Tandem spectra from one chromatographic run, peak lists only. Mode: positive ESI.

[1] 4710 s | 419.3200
127.1036 -- 492 | 137.1638 -- 15 | 149.0204 -- 212 | 165.1561 -- 15 | 221.1439 -- 18 | 261.2208 -- 14 | 262.0082 -- 18 | 265.3249 -- 14 | 275.1258 -- 1000 | 275.8173 -- 57 | 289.2137 -- 21 | 293.1895 -- 250 | 303.2090 -- 13 | 331.2849 -- 13 | 334.1324 -- 30 | 335.3033 -- 15 | 337.2629 -- 17 | 359.2337 -- 75 | 360.0761 -- 40 | 361.1403 -- 68 | 362.1776 -- 16 | 375.3220 -- 33 | 377.2144 -- 26 | 383.3994 -- 30 | 384.4021 -- 14 | 401.3989 -- 259 | 402.3721 -- 109 | 403.1450 -- 15

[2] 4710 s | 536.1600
149.0449 -- 362 | 167.0554 -- 144 | 221.0840 -- 93 | 223.0637 -- 78 | 225.0419 -- 17 | 239.0950 -- 64 | 281.0511 -- 525 | 297.0820 -- 32 | 299.0617 -- 1000 | 302.9091 -- 28 | 304.9037 -- 16 | 320.9190 -- 75 | 322.9148 -- 34 | 326.9645 -- 19 | 341.0177 -- 65 | 344.9764 -- 124 | 358.8441 -- 34 | 359.0287 -- 147 | 392.8491 -- 18 | 415.0364 -- 525 | 417.8570 -- 188 | 433.8536 -- 21 | 434.8591 -- 36 | 451.8621 -- 56 | 476.7569 -- 26 | 476.8702 -- 463 | 494.8803 -- 13 | 503.1075 -- 105

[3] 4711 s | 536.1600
281.1008 -- 240 | 299.1830 -- 12 | 418.0366 -- 20 | 475.9638 -- 33 | 476.9779 -- 51 | 478.0438 -- 20 | 503.1940 -- 414 | 517.7719 -- 61 | 519.2000 -- 1000 | 520.0677 -- 17

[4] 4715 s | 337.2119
101.1172 -- 39 | 137.1450 -- 32 | 151.1572 -- 56 | 167.1564 -- 33 | 179.1668 -- 122 | 180.1499 -- 31 | 181.2156 -- 31 | 195.2435 -- 47 | 225.2351 -- 51 | 235.2882 -- 34 | 237.2252 -- 47 | 238.2691 -- 146 | 249.2500 -- 82 | 253.2972 -- 99 | 259.3017 -- 39 | 265.2854 -- 124 | 266.2234 -- 33 | 277.0567 -- 263 | 278.0424 -- 60 | 279.2604 -- 196 | 293.3647 -- 127 | 294.2795 -- 44 | 295.2672 -- 174 | 301.3457 -- 69 | 305.3118 -- 72 | 309.3126 -- 93 | 319.3318 -- 1000 | 320.3441 -- 267

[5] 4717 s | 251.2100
98.1195 -- 68 | 123.1600 -- 20 | 124.1286 -- 155 | 132.0954 -- 17 | 133.1245 -- 33 | 138.1220 -- 45 | 139.1262 -- 145 | 140.1343 -- 37 | 151.1145 -- 17 | 152.0986 -- 44 | 153.1174 -- 101 | 154.1386 -- 1000 | 169.1918 -- 23 | 175.1437 -- 47 | 178.2283 -- 30 | 179.1660 -- 195 | 180.1547 -- 74 | 191.1759 -- 141 | 192.1939 -- 24 | 193.1919 -- 113 | 194.1689 -- 271 | 205.2135 -- 28 | 207.2390 -- 16 | 208.2273 -- 23 | 209.1664 -- 51 | 215.2389 -- 46 | 233.2009 -- 327 | 234.2586 -- 249

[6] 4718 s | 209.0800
95.1033 -- 11 | 109.0481 -- 13 | 110.1316 -- 31 | 113.1521 -- 24 | 121.1093 -- 17 | 123.1567 -- 16 | 124.0483 -- 11 | 125.1518 -- 21 | 133.1154 -- 23 | 138.1848 -- 34 | 139.1336 -- 37 | 149.0960 -- 790 | 150.1338 -- 28 | 151.1683 -- 99 | 152.1116 -- 200 | 153.0749 -- 45 | 163.1602 -- 39 | 165.2037 -- 36 | 167.0736 -- 404 | 168.1873 -- 50 | 181.1900 -- 51 | 191.0576 -- 1000 | 192.1041 -- 99

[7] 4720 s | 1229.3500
658.5985 -- 507 | 710.7918 -- 85 | 726.6615 -- 229 | 789.7877 -- 282 | 840.9084 -- 90 | 858.1925 -- 182 | 859.2822 -- 230 | 882.3544 -- 145 | 883.7716 -- 172 | 890.5947 -- 110 | 906.2588 -- 177 | 935.4041 -- 250 | 952.7419 -- 190 | 982.7841 -- 214 | 1002.0062 -- 246 | 1083.8477 -- 105 | 1087.2493 -- 92 | 1113.6230 -- 145 | 1144.8065 -- 113 | 1167.5082 -- 262 | 1171.3566 -- 483 | 1173.7736 -- 98 | 1174.8149 -- 157 | 1187.4534 -- 139 | 1193.3181 -- 220 | 1203.6361 -- 288 | 1211.6838 -- 1000 | 1220.5380 -- 505

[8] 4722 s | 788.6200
184.0228 -- 1000 | 185.0087 -- 98 | 364.3416 -- 30 | 505.3954 -- 19 | 506.3387 -- 23 | 552.7448 -- 294 | 594.5892 -- 22 | 603.6541 -- 631 | 647.7159 -- 29 | 668.1605 -- 22 | 688.7697 -- 19 | 700.8484 -- 26 | 703.3956 -- 58 | 704.2251 -- 28 | 725.7593 -- 19 | 726.9575 -- 50 | 728.1162 -- 32 | 728.7627 -- 106 | 729.7030 -- 54 | 730.6395 -- 65 | 743.9681 -- 21 | 745.2269 -- 33 | 753.2626 -- 56 | 754.0782 -- 20 | 759.1101 -- 39 | 770.0504 -- 137 | 770.8334 -- 298 | 771.7615 -- 131

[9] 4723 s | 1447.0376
402.4481 -- 157 | 408.6738 -- 153 | 547.6370 -- 144 | 575.6299 -- 139 | 843.7883 -- 278 | 853.7872 -- 410 | 854.6173 -- 162 | 870.6512 -- 211 | 871.6903 -- 582 | 872.6593 -- 1000 | 899.6815 -- 262 | 942.5867 -- 155 | 966.1492 -- 183 | 1192.4503 -- 151 | 1342.7860 -- 142 | 1357.3589 -- 255 | 1361.3312 -- 142 | 1362.1729 -- 337 | 1366.5028 -- 240 | 1385.7136 -- 167 | 1386.8411 -- 295 | 1387.5978 -- 227 | 1388.8262 -- 132 | 1390.8423 -- 179 | 1429.0054 -- 740 | 1429.8342 -- 677 | 1430.9359 -- 249 | 1438.3859 -- 185

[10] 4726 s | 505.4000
197.1915 -- 44 | 237.2657 -- 42 | 250.1718 -- 42 | 253.3073 -- 46 | 281.2457 -- 68 | 282.1675 -- 53 | 283.0987 -- 84 | 291.3327 -- 56 | 343.1266 -- 39 | 361.4128 -- 47 | 364.3971 -- 68 | 379.3647 -- 74 | 391.4605 -- 42 | 403.4949 -- 60 | 417.2469 -- 98 | 419.8192 -- 72 | 420.8138 -- 92 | 445.3545 -- 121 | 446.4489 -- 146 | 447.3907 -- 295 | 448.4122 -- 46 | 459.8569 -- 46 | 460.5388 -- 81 | 462.4502 -- 48 | 469.2924 -- 74 | 487.5509 -- 1000 | 488.4084 -- 263 | 497.0445 -- 307

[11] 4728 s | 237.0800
116.9680 -- 358 | 134.9785 -- 39 | 152.9891 -- 13 | 195.0360 -- 1000 | 237.0830 -- 120

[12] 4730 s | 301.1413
147.1525 -- 86 | 159.1382 -- 157 | 160.1086 -- 312 | 169.2126 -- 96 | 171.1706 -- 334 | 175.0707 -- 249 | 179.0710 -- 185 | 185.1691 -- 276 | 189.0933 -- 366 | 191.1845 -- 87 | 193.1387 -- 144 | 202.1489 -- 204 | 207.0374 -- 118 | 217.1967 -- 245 | 227.2803 -- 158 | 238.2236 -- 155 | 240.2696 -- 875 | 241.1828 -- 935 | 243.2075 -- 512 | 244.2195 -- 764 | 245.1760 -- 257 | 245.8439 -- 113 | 249.2612 -- 91 | 255.3120 -- 363 | 259.1362 -- 757 | 269.2659 -- 165 | 282.2762 -- 219 | 284.2882 -- 1000

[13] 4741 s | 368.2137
114.1220 -- 14 | 132.1074 -- 1000 | 236.2379 -- 15 | 283.1198 -- 27 | 304.9751 -- 16 | 308.0936 -- 43 | 308.8560 -- 12 | 310.2897 -- 60 | 311.1346 -- 12 | 322.2678 -- 19 | 326.1743 -- 53 | 332.3513 -- 30 | 340.3743 -- 32 | 351.3732 -- 82

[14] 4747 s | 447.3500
109.1013 -- 81 | 149.0231 -- 1000 | 168.9913 -- 75 | 235.1420 -- 78 | 263.0268 -- 54 | 265.8966 -- 63 | 271.0100 -- 58 | 275.0116 -- 60 | 351.1291 -- 67 | 361.0230 -- 134

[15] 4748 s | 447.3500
85.1146 -- 241 | 99.0773 -- 175 | 141.0701 -- 756 | 148.9948 -- 77 | 219.1378 -- 26 | 235.2130 -- 38 | 287.0779 -- 24 | 288.0023 -- 49 | 289.1338 -- 1000 | 293.2278 -- 23 | 307.1612 -- 343 | 341.0966 -- 18 | 343.0556 -- 42 | 360.4089 -- 21 | 362.3362 -- 43 | 373.3355 -- 27 | 387.2538 -- 114 | 389.2346 -- 84 | 390.2687 -- 36 | 401.3091 -- 33 | 402.3170 -- 25 | 403.3747 -- 33 | 404.2114 -- 26 | 405.3054 -- 27 | 411.3676 -- 38 | 429.3133 -- 379 | 430.2668 -- 106 | 431.1111 -- 361

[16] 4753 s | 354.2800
103.0730 -- 1000 | 118.1062 -- 282 | 119.0441 -- 10 | 175.1002 -- 669 | 294.2454 -- 27 | 296.3098 -- 17 | 309.3777 -- 12 | 318.2172 -- 11 | 319.3176 -- 15 | 335.3437 -- 17 | 337.3017 -- 363

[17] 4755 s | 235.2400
118.0844 -- 1000 | 118.8895 -- 22 | 132.0841 -- 85 | 136.1491 -- 26 | 138.1122 -- 141 | 153.1174 -- 41 | 165.1157 -- 16 | 174.2039 -- 14 | 175.2137 -- 58 | 178.1377 -- 160 | 192.2324 -- 15 | 193.0544 -- 91 | 217.1604 -- 85 | 218.1597 -- 35

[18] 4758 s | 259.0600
108.0951 -- 36 | 128.9900 -- 60 | 133.1631 -- 33 | 140.1007 -- 34 | 157.1342 -- 129 | 159.1138 -- 63 | 162.0804 -- 1000 | 174.1339 -- 34 | 179.1846 -- 56 | 185.0996 -- 503 | 189.2290 -- 61 | 198.1684 -- 405 | 199.1946 -- 488 | 200.1531 -- 244 | 201.1840 -- 196 | 202.1468 -- 269 | 203.2078 -- 150 | 213.2684 -- 94 | 214.2625 -- 34 | 215.1108 -- 46 | 216.2114 -- 75 | 217.1555 -- 292 | 223.2595 -- 49 | 229.1450 -- 215 | 230.2091 -- 110 | 240.2175 -- 240 | 241.1817 -- 609 | 242.2303 -- 262

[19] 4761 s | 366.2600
132.1533 -- 31 | 180.1842 -- 80 | 215.1707 -- 36 | 221.1249 -- 72 | 238.2462 -- 56 | 240.2907 -- 65 | 254.2241 -- 50 | 256.2527 -- 30 | 264.2610 -- 61 | 265.1475 -- 61 | 267.3123 -- 33 | 269.2577 -- 55 | 280.9456 -- 53 | 282.0384 -- 52 | 288.3488 -- 41 | 296.2859 -- 69 | 305.1885 -- 45 | 306.2847 -- 252 | 307.2972 -- 121 | 308.2603 -- 234 | 309.3233 -- 181 | 322.3053 -- 34 | 323.3726 -- 35 | 324.2751 -- 58 | 325.2340 -- 42 | 338.4167 -- 86 | 348.3213 -- 1000 | 349.3509 -- 433

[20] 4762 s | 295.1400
100.1029 -- 22 | 138.1657 -- 66 | 139.0816 -- 41 | 140.1163 -- 186 | 178.1851 -- 93 | 179.0414 -- 34 | 180.1326 -- 303 | 181.1693 -- 190 | 182.2183 -- 100 | 193.2261 -- 32 | 195.1772 -- 112 | 196.2135 -- 333 | 198.2479 -- 39 | 207.1004 -- 43 | 220.2430 -- 59 | 223.2380 -- 60 | 235.1375 -- 94 | 236.2646 -- 21 | 237.1928 -- 99 | 238.1888 -- 1000 | 239.1477 -- 32 | 249.2251 -- 57 | 253.2281 -- 47 | 259.1252 -- 34 | 263.2232 -- 39 | 276.2343 -- 29 | 277.2103 -- 638 | 278.2271 -- 406

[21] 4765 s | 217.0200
59.0739 -- 443 | 103.0121 -- 23 | 109.0346 -- 36 | 114.1052 -- 37 | 119.0973 -- 21 | 126.0935 -- 23 | 129.0980 -- 56 | 141.1884 -- 96 | 143.0759 -- 54 | 145.0297 -- 46 | 147.1719 -- 53 | 155.0210 -- 540 | 156.1008 -- 287 | 157.1317 -- 1000 | 157.9982 -- 459 | 159.1346 -- 41 | 160.1778 -- 52 | 171.0153 -- 103 | 173.0581 -- 476 | 174.1198 -- 134 | 175.1140 -- 279 | 176.0471 -- 332 | 181.0081 -- 29 | 182.1848 -- 40 | 185.2352 -- 42 | 198.2406 -- 295 | 199.1433 -- 785 | 199.9988 -- 170

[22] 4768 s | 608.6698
590.8110 -- 1000 | 591.7783 -- 492

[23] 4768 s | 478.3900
95.0695 -- 18 | 97.1024 -- 22 | 102.1278 -- 54 | 155.0730 -- 18 | 167.0318 -- 19 | 167.9932 -- 65 | 221.9783 -- 19 | 256.9152 -- 22 | 263.8987 -- 43 | 304.9037 -- 130 | 322.9143 -- 382 | 337.2716 -- 38 | 360.8383 -- 292 | 373.0226 -- 22 | 394.8418 -- 36 | 418.8563 -- 76 | 419.8523 -- 1000 | 437.8612 -- 57 | 446.6895 -- 21

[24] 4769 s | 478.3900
310.2968 -- 50 | 333.3663 -- 47 | 337.3605 -- 96 | 349.1393 -- 64 | 361.0981 -- 48 | 362.2828 -- 51 | 365.7589 -- 64 | 377.6556 -- 101 | 378.4598 -- 79 | 388.3930 -- 62 | 390.4761 -- 66 | 393.2600 -- 110 | 394.1518 -- 149 | 402.3275 -- 92 | 415.4081 -- 120 | 416.3861 -- 54 | 418.2915 -- 170 | 419.2538 -- 141 | 420.2473 -- 231 | 421.4809 -- 143 | 422.2695 -- 60 | 433.4724 -- 348 | 435.4537 -- 147 | 436.4996 -- 50 | 441.6638 -- 62 | 450.5525 -- 68 | 460.4185 -- 1000 | 461.4047 -- 464

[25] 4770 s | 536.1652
149.0449 -- 513 | 167.0555 -- 183 | 221.0843 -- 104 | 223.0637 -- 97 | 225.0428 -- 36 | 239.0948 -- 74 | 281.0511 -- 520 | 299.0617 -- 1000 | 302.9089 -- 65 | 304.9040 -- 26 | 320.9194 -- 125 | 322.9152 -- 74 | 326.9661 -- 34 | 341.0177 -- 67 | 344.9765 -- 252 | 355.0722 -- 19 | 358.8445 -- 97 | 359.0283 -- 175 | 392.8508 -- 47 | 415.0364 -- 410 | 417.8571 -- 375 | 433.8497 -- 26 | 434.8600 -- 51 | 451.8633 -- 62 | 476.7504 -- 15 | 476.8703 -- 344 | 494.8820 -- 19 | 503.1108 -- 21

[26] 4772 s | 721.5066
99.0744 -- 18 | 109.0509 -- 19 | 127.0767 -- 21 | 146.9812 -- 42 | 148.0562 -- 22 | 184.0732 -- 1000 | 185.0766 -- 77 | 210.8626 -- 25 | 240.0054 -- 23 | 333.7320 -- 20 | 338.8405 -- 21 | 377.9329 -- 21 | 389.3886 -- 23 | 411.7771 -- 20 | 423.7973 -- 22 | 595.3286 -- 37 | 618.1910 -- 24 | 665.6405 -- 23 | 679.4500 -- 23 | 709.3205 -- 21

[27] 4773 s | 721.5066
184.1175 -- 298 | 373.2378 -- 70 | 437.4745 -- 82 | 465.4779 -- 71 | 509.7529 -- 120 | 551.5458 -- 101 | 581.6285 -- 75 | 595.4058 -- 381 | 597.6897 -- 147 | 603.5773 -- 110 | 617.0247 -- 98 | 636.4344 -- 210 | 645.5844 -- 77 | 648.6827 -- 92 | 660.7986 -- 115 | 661.7098 -- 308 | 662.5865 -- 152 | 663.5856 -- 337 | 675.7213 -- 105 | 676.7527 -- 105 | 678.7151 -- 128 | 679.6625 -- 94 | 685.6840 -- 207 | 686.5968 -- 101 | 689.6609 -- 74 | 702.8021 -- 336 | 703.8162 -- 1000 | 704.7170 -- 415

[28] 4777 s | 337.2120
95.1148 -- 33 | 97.0600 -- 42 | 109.1266 -- 33 | 123.1597 -- 55 | 137.1307 -- 40 | 139.1408 -- 57 | 178.9622 -- 84 | 181.1022 -- 35 | 189.1395 -- 41 | 193.1360 -- 42 | 221.2065 -- 54 | 225.1928 -- 49 | 237.2277 -- 33 | 238.2167 -- 75 | 255.1636 -- 39 | 262.3252 -- 44 | 265.2532 -- 90 | 277.1648 -- 180 | 278.1794 -- 87 | 279.2319 -- 126 | 281.1866 -- 39 | 291.2992 -- 56 | 293.2242 -- 33 | 295.1510 -- 82 | 301.3239 -- 161 | 309.3849 -- 67 | 319.2112 -- 1000 | 320.2676 -- 168

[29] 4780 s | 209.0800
96.0443 -- 19 | 111.1434 -- 43 | 112.1302 -- 28 | 113.1443 -- 12 | 123.1374 -- 14 | 133.1383 -- 17 | 140.0823 -- 14 | 147.1333 -- 17 | 149.0060 -- 818 | 149.8199 -- 27 | 151.0955 -- 91 | 152.1486 -- 295 | 163.1958 -- 28 | 165.1638 -- 22 | 167.0196 -- 426 | 168.0213 -- 23 | 181.1568 -- 21 | 191.0506 -- 1000 | 192.1257 -- 97

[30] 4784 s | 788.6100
184.0911 -- 1000 | 185.1070 -- 63 | 186.2184 -- 19 | 443.0485 -- 20 | 504.2302 -- 30 | 505.4064 -- 23 | 506.4326 -- 37 | 524.5711 -- 21 | 532.7166 -- 22 | 552.7529 -- 360 | 603.6482 -- 530 | 644.7028 -- 26 | 647.7387 -- 45 | 690.4194 -- 21 | 700.9041 -- 19 | 703.0923 -- 51 | 704.0264 -- 27 | 728.7838 -- 95 | 729.6902 -- 25 | 730.6830 -- 104 | 742.9189 -- 22 | 745.8046 -- 25 | 751.9771 -- 21 | 752.6418 -- 27 | 753.2458 -- 44 | 770.0052 -- 73 | 770.8804 -- 308 | 771.8350 -- 118

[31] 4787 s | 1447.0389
576.7158 -- 166 | 842.9495 -- 198 | 851.5758 -- 122 | 853.7734 -- 568 | 854.7091 -- 1000 | 871.6890 -- 560 | 872.6548 -- 593 | 874.5635 -- 135 | 900.0791 -- 172 | 1108.2451 -- 179 | 1111.6610 -- 187 | 1122.8875 -- 141 | 1142.9475 -- 124 | 1194.1626 -- 245 | 1211.6704 -- 197 | 1289.6837 -- 199 | 1304.3038 -- 231 | 1335.5045 -- 141 | 1342.0688 -- 128 | 1343.2587 -- 154 | 1349.6180 -- 130 | 1360.5104 -- 411 | 1386.7734 -- 449 | 1388.8235 -- 424 | 1414.9274 -- 125 | 1418.5258 -- 202 | 1428.6841 -- 663 | 1429.7916 -- 440

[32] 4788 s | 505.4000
191.1420 -- 40 | 243.1139 -- 45 | 283.1927 -- 80 | 318.3247 -- 60 | 331.2621 -- 49 | 355.9955 -- 51 | 385.4030 -- 50 | 389.2553 -- 42 | 393.3390 -- 40 | 405.3065 -- 40 | 417.3558 -- 89 | 432.0492 -- 47 | 433.4100 -- 60 | 445.2701 -- 249 | 446.3667 -- 89 | 447.4021 -- 152 | 448.5284 -- 100 | 451.4807 -- 57 | 461.4091 -- 77 | 463.4158 -- 91 | 464.4218 -- 63 | 467.0285 -- 42 | 469.5102 -- 81 | 470.6920 -- 78 | 477.3887 -- 54 | 487.4150 -- 1000 | 488.4072 -- 313 | 497.0349 -- 420

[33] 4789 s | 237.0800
116.9680 -- 362 | 134.9785 -- 37 | 152.9891 -- 13 | 195.0360 -- 1000 | 237.0829 -- 117

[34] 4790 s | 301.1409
77.0290 -- 91 | 109.0124 -- 74 | 127.0933 -- 177 | 130.9479 -- 78 | 171.1191 -- 379 | 179.1805 -- 136 | 198.2008 -- 199 | 200.2393 -- 111 | 203.0240 -- 65 | 215.2742 -- 157 | 216.0466 -- 55 | 225.2763 -- 55 | 227.1806 -- 233 | 236.2738 -- 70 | 240.3011 -- 801 | 241.2023 -- 289 | 243.2165 -- 162 | 244.1723 -- 164 | 245.2273 -- 102 | 247.2364 -- 119 | 256.0896 -- 84 | 258.1151 -- 65 | 259.0887 -- 215 | 265.1044 -- 88 | 267.1950 -- 47 | 282.2041 -- 78 | 283.2643 -- 1000 | 284.3164 -- 262

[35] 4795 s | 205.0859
93.0856 -- 56 | 111.1041 -- 84 | 120.8660 -- 64 | 130.1737 -- 18 | 143.9656 -- 110 | 149.1241 -- 1000 | 150.0858 -- 54 | 163.0486 -- 988 | 164.0617 -- 234 | 176.1208 -- 47 | 177.1625 -- 135 | 187.2197 -- 267 | 187.9497 -- 165

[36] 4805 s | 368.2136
123.1184 -- 12 | 132.0938 -- 1000 | 175.1447 -- 14 | 213.1938 -- 11 | 222.2209 -- 12 | 265.3259 -- 11 | 306.2853 -- 11 | 308.2769 -- 54 | 309.1814 -- 22 | 310.1732 -- 36 | 311.2520 -- 11 | 324.3289 -- 14 | 325.3886 -- 18 | 326.2545 -- 27 | 332.3207 -- 14 | 333.4071 -- 26 | 340.4145 -- 12 | 349.3514 -- 22 | 350.3772 -- 144 | 351.3592 -- 62

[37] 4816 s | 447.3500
95.0854 -- 72 | 106.9296 -- 76 | 135.9262 -- 62 | 149.0231 -- 1000 | 235.1414 -- 124 | 265.0185 -- 55 | 277.8876 -- 67 | 361.0253 -- 208

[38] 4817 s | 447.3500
85.0975 -- 180 | 99.0790 -- 175 | 141.0607 -- 661 | 149.0266 -- 56 | 167.0161 -- 19 | 181.1501 -- 16 | 235.1527 -- 46 | 253.2413 -- 23 | 275.2386 -- 25 | 287.0430 -- 15 | 289.0918 -- 1000 | 289.8118 -- 41 | 307.1817 -- 266 | 331.2485 -- 20 | 333.4102 -- 15 | 343.2469 -- 17 | 362.1002 -- 28 | 363.0677 -- 18 | 366.8030 -- 13 | 387.3578 -- 90 | 388.4006 -- 14 | 389.2683 -- 43 | 390.1893 -- 19 | 403.1946 -- 22 | 411.3718 -- 17 | 412.3900 -- 13 | 429.4352 -- 265 | 431.0563 -- 463

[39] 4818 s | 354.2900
103.0673 -- 1000 | 118.1021 -- 297 | 119.0231 -- 17 | 175.1017 -- 650 | 267.2053 -- 14 | 294.1921 -- 33 | 296.2473 -- 19 | 336.3866 -- 117 | 337.3035 -- 384

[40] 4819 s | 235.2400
98.1012 -- 15 | 118.1186 -- 1000 | 132.1261 -- 69 | 136.0331 -- 33 | 138.1011 -- 149 | 151.1280 -- 11 | 153.1428 -- 59 | 165.1121 -- 18 | 174.1913 -- 26 | 175.0910 -- 50 | 176.1371 -- 15 | 177.1247 -- 12 | 178.1248 -- 181 | 179.1665 -- 26 | 192.0469 -- 11 | 192.9970 -- 125 | 217.0947 -- 107 | 218.1954 -- 37

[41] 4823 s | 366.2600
95.0852 -- 229 | 97.1028 -- 195 | 154.1201 -- 1000 | 212.2061 -- 209 | 215.1603 -- 198 | 236.2450 -- 227 | 259.9383 -- 225 | 264.7293 -- 211 | 268.3004 -- 378 | 281.1140 -- 246 | 282.2804 -- 250 | 284.2960 -- 209 | 309.0345 -- 204 | 314.1122 -- 212 | 348.2196 -- 246

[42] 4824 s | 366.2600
111.0491 -- 37 | 154.0961 -- 174 | 179.0215 -- 37 | 194.0447 -- 36 | 235.2470 -- 62 | 263.1222 -- 36 | 264.2273 -- 47 | 271.8551 -- 47 | 277.2427 -- 43 | 281.1468 -- 58 | 282.2876 -- 55 | 284.2160 -- 42 | 294.3670 -- 47 | 296.1976 -- 44 | 303.1808 -- 46 | 305.2167 -- 43 | 306.2067 -- 346 | 307.2492 -- 68 | 308.0402 -- 59 | 309.2991 -- 74 | 310.2398 -- 34 | 320.2726 -- 41 | 322.2279 -- 76 | 323.1902 -- 55 | 324.2278 -- 97 | 331.3039 -- 81 | 348.2466 -- 1000 | 349.2751 -- 379

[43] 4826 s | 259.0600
90.1006 -- 44 | 98.1373 -- 48 | 118.1528 -- 31 | 124.1675 -- 37 | 129.1287 -- 107 | 147.1485 -- 36 | 157.1604 -- 41 | 158.8079 -- 45 | 162.1373 -- 842 | 163.1881 -- 41 | 169.1949 -- 53 | 177.0990 -- 37 | 180.0438 -- 43 | 185.1577 -- 900 | 189.1779 -- 44 | 199.2314 -- 427 | 200.1347 -- 131 | 202.2439 -- 345 | 203.2555 -- 125 | 213.1191 -- 66 | 215.2639 -- 111 | 216.2223 -- 120 | 217.1914 -- 276 | 218.1608 -- 31 | 229.1693 -- 130 | 230.2321 -- 61 | 241.2075 -- 1000 | 242.1833 -- 169

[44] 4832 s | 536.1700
149.0448 -- 412 | 167.0553 -- 153 | 221.0840 -- 84 | 223.0636 -- 94 | 225.0424 -- 18 | 239.0948 -- 54 | 281.0510 -- 521 | 297.0814 -- 24 | 299.0616 -- 1000 | 302.9083 -- 25 | 304.9045 -- 16 | 320.9193 -- 68 | 322.9150 -- 43 | 341.0176 -- 66 | 344.9760 -- 129 | 355.0693 -- 17 | 358.8430 -- 35 | 359.0284 -- 157 | 392.8518 -- 18 | 415.0363 -- 517 | 417.8568 -- 211 | 433.8517 -- 24 | 434.8607 -- 45 | 451.8613 -- 56 | 476.7603 -- 21 | 476.8699 -- 431 | 494.8817 -- 15 | 503.1068 -- 91

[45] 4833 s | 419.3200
95.0865 -- 31 | 109.1020 -- 42 | 149.0231 -- 592 | 177.8654 -- 22 | 224.1110 -- 24 | 356.9077 -- 21 | 359.8236 -- 38 | 360.8385 -- 1000 | 378.8536 -- 28

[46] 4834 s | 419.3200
85.0954 -- 174 | 127.1438 -- 506 | 141.1161 -- 17 | 149.0336 -- 164 | 165.1732 -- 22 | 166.9442 -- 22 | 221.1757 -- 19 | 227.2082 -- 22 | 274.1056 -- 24 | 275.1630 -- 1000 | 276.0937 -- 33 | 293.1891 -- 274 | 307.3371 -- 18 | 331.3723 -- 23 | 334.0361 -- 40 | 343.3813 -- 20 | 349.2852 -- 17 | 359.1988 -- 126 | 360.2635 -- 40 | 361.2433 -- 99 | 373.1929 -- 29 | 375.3893 -- 32 | 383.4451 -- 59 | 384.3821 -- 22 | 400.4616 -- 16 | 401.3809 -- 329 | 402.3727 -- 100 | 410.1786 -- 19

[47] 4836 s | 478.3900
179.0611 -- 85 | 337.3948 -- 145 | 361.2818 -- 71 | 363.0998 -- 67 | 379.3965 -- 50 | 390.3777 -- 72 | 392.6854 -- 109 | 393.4661 -- 73 | 394.3303 -- 68 | 406.4842 -- 76 | 413.8434 -- 52 | 414.8838 -- 42 | 417.5122 -- 56 | 418.3199 -- 154 | 419.2415 -- 192 | 420.2807 -- 265 | 421.4117 -- 98 | 431.4981 -- 41 | 433.3162 -- 353 | 434.1179 -- 121 | 435.5081 -- 73 | 436.6522 -- 106 | 437.3762 -- 90 | 442.2365 -- 80 | 460.3192 -- 1000 | 461.4232 -- 594 | 462.3664 -- 59 | 469.6832 -- 52

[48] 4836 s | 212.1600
88.0174 -- 11 | 97.1274 -- 97 | 108.1412 -- 41 | 111.0041 -- 13 | 116.1358 -- 20 | 121.1345 -- 24 | 124.1625 -- 75 | 125.1161 -- 21 | 126.1051 -- 202 | 127.0746 -- 46 | 137.1294 -- 13 | 138.0213 -- 27 | 139.1778 -- 357 | 140.1299 -- 773 | 151.0541 -- 43 | 152.1909 -- 404 | 154.1757 -- 1000 | 155.1508 -- 691 | 156.0363 -- 107 | 167.1901 -- 29 | 170.0607 -- 165 | 178.0637 -- 55 | 184.1438 -- 43 | 194.2331 -- 565 | 195.1530 -- 327

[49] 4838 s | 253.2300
98.0974 -- 23 | 124.1387 -- 15 | 138.1157 -- 416 | 139.1265 -- 193 | 140.0696 -- 139 | 141.1189 -- 129 | 141.8822 -- 22 | 151.1421 -- 23 | 154.0809 -- 221 | 156.1943 -- 29 | 165.1881 -- 19 | 170.2172 -- 14 | 178.1840 -- 158 | 179.1725 -- 13 | 180.1437 -- 425 | 181.1784 -- 1000 | 193.1089 -- 61 | 194.1708 -- 32 | 195.0731 -- 118 | 196.1577 -- 671 | 197.0923 -- 18 | 207.2299 -- 12 | 210.2194 -- 47 | 211.1003 -- 135 | 217.2110 -- 13 | 234.2898 -- 19 | 235.1981 -- 864 | 236.1826 -- 373

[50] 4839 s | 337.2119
138.9528 -- 44 | 161.1962 -- 29 | 165.1631 -- 31 | 179.1708 -- 134 | 182.2313 -- 25 | 185.2220 -- 31 | 196.7738 -- 29 | 219.2015 -- 35 | 220.2061 -- 29 | 236.1572 -- 32 | 237.2533 -- 29 | 238.2873 -- 115 | 252.0608 -- 26 | 253.2645 -- 31 | 263.1370 -- 47 | 265.3345 -- 35 | 278.2603 -- 72 | 279.2894 -- 206 | 291.3542 -- 95 | 292.1012 -- 26 | 295.3441 -- 107 | 299.3570 -- 26 | 301.2188 -- 71 | 305.2727 -- 37 | 308.8887 -- 34 | 319.3433 -- 1000 | 320.3605 -- 167 | 328.7560 -- 54

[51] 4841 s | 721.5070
94.9706 -- 20 | 128.1457 -- 24 | 146.9804 -- 33 | 184.0732 -- 1000 | 185.0772 -- 74 | 226.1051 -- 22 | 280.8686 -- 23 | 372.7843 -- 22 | 424.8309 -- 24 | 469.1883 -- 26 | 548.5179 -- 27 | 579.9612 -- 24 | 630.8084 -- 20 | 699.1246 -- 22

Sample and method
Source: Homo sapiens
Mass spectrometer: LTQ Orbitrap Velos
Preparation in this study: MPLEx chloroform/methanol extraction of cell monolayers; lipid (organic) phase analysed by LC-MS/MS on an LTQ Orbitrap Velos, positive mode, HSS T3 column.
Material: primary human airway epithelial cells
Method: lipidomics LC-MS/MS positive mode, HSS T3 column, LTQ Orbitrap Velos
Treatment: icMERS-CoV infection
Time: 0 h
Data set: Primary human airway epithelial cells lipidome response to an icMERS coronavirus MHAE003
